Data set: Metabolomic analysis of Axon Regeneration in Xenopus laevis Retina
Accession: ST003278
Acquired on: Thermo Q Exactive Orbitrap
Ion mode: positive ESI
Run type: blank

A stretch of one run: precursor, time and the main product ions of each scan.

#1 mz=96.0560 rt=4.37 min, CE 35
# MAIN PEAKS [15-100%]
54.035,55.038
# OTHER PEAKS [0-15%]
53.998,55.001

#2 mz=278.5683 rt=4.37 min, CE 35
# MAIN PEAKS [15-100%]
154.077,185.042,186.050,201.046,219.057
# OTHER PEAKS [0-15%]
53.039,109.011,184.034,242.072,260.065

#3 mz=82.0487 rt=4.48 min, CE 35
# MAIN PEAKS [15-100%]
53.998,54.035,55.002,55.038,82.049

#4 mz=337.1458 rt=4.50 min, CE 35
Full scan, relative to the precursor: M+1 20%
# MAIN PEAKS [15-100%]
59.061,279.093

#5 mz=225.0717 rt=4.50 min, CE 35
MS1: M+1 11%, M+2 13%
# MAIN PEAKS [15-100%]
101.009,119.019,142.035,160.045,161.029,165.051,179.040,184.045,202.056,225.072

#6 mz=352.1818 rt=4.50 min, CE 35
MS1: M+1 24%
# MAIN PEAKS [15-100%]
74.097,279.093
# OTHER PEAKS [0-15%]
219.057

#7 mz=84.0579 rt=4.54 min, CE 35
# MAIN PEAKS [15-100%]
50.040,54.964,59.050

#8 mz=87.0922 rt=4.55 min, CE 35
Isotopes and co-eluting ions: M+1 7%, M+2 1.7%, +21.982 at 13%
# MAIN PEAKS [15-100%]
70.066,87.092
# OTHER PEAKS [0-15%]
54.042,62.063

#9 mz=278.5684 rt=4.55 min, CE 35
# MAIN PEAKS [15-100%]
201.046,219.057
# OTHER PEAKS [0-15%]
154.078,185.042,186.050

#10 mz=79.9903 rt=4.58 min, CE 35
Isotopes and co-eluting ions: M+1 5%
# MAIN PEAKS [15-100%]
50.458,51.609,51.655,52.987,53.003,53.103,54.941,63.451,67.478,72.973

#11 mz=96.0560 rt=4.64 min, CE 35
# MAIN PEAKS [15-100%]
54.035,55.032,55.038
# OTHER PEAKS [0-15%]
55.002

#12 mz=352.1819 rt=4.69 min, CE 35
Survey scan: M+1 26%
# MAIN PEAKS [15-100%]
74.097,219.057,279.093

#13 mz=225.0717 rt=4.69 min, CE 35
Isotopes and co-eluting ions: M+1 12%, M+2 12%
# MAIN PEAKS [15-100%]
119.019,137.029,142.035,160.045,161.029,165.051,179.040,184.045,202.056,225.072

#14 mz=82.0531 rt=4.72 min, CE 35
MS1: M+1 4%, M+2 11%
# MAIN PEAKS [15-100%]
53.998,54.035,55.002,55.038,59.057,62.040,77.910,82.053

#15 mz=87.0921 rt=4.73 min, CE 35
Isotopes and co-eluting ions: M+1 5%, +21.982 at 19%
# MAIN PEAKS [15-100%]
70.066,87.092
# OTHER PEAKS [0-15%]
62.037,74.097

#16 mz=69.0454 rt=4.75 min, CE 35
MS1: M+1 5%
# MAIN PEAKS [15-100%]
69.045

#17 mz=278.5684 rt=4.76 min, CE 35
# MAIN PEAKS [15-100%]
154.077,186.050,201.046,219.057
# OTHER PEAKS [0-15%]
53.039,185.042

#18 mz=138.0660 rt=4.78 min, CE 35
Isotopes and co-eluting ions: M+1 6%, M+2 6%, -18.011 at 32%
# MAIN PEAKS [15-100%]
56.014,80.909,91.863,97.076,109.856,109.873,120.081,129.061,130.992,135.081

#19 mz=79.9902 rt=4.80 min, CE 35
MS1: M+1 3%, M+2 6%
# MAIN PEAKS [15-100%]
50.453,53.003,61.994,70.744

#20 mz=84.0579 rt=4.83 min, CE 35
# MAIN PEAKS [15-100%]
67.055,79.098,80.904,84.058

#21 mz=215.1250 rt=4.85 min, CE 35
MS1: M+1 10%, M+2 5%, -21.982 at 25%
# MAIN PEAKS [15-100%]
215.125
# OTHER PEAKS [0-15%]
54.972,84.081,91.863,91.904,110.118,132.930,150.941,173.956,209.131

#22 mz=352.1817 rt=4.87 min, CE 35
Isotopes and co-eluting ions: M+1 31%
# MAIN PEAKS [15-100%]
74.097,279.093

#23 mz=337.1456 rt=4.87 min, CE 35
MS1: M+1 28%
# MAIN PEAKS [15-100%]
59.061,279.093

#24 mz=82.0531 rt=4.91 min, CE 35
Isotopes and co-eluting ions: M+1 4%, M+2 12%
# MAIN PEAKS [15-100%]
53.998,54.035,55.002,55.038,82.053

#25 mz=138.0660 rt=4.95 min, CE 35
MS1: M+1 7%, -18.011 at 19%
# MAIN PEAKS [15-100%]
61.912,62.048,62.067,75.945,78.932,91.863,97.076

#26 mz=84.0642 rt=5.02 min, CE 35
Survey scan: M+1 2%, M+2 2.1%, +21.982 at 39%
# MAIN PEAKS [15-100%]
57.019,62.068,84.064

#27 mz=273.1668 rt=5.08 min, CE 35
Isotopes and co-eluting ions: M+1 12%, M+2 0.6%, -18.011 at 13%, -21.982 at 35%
# MAIN PEAKS [15-100%]
273.167
# OTHER PEAKS [0-15%]
232.115

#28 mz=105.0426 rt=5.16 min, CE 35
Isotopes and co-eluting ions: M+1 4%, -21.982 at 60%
# MAIN PEAKS [15-100%]
64.016
# OTHER PEAKS [0-15%]
52.017,54.968,81.013,91.863

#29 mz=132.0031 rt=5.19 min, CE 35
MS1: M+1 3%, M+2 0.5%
# MAIN PEAKS [15-100%]
61.913,62.052,91.862,121.069

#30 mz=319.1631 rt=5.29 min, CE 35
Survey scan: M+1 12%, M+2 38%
# MAIN PEAKS [15-100%]
80.996,91.864,93.988,145.951,158.946,159.052,248.308,259.142,303.956
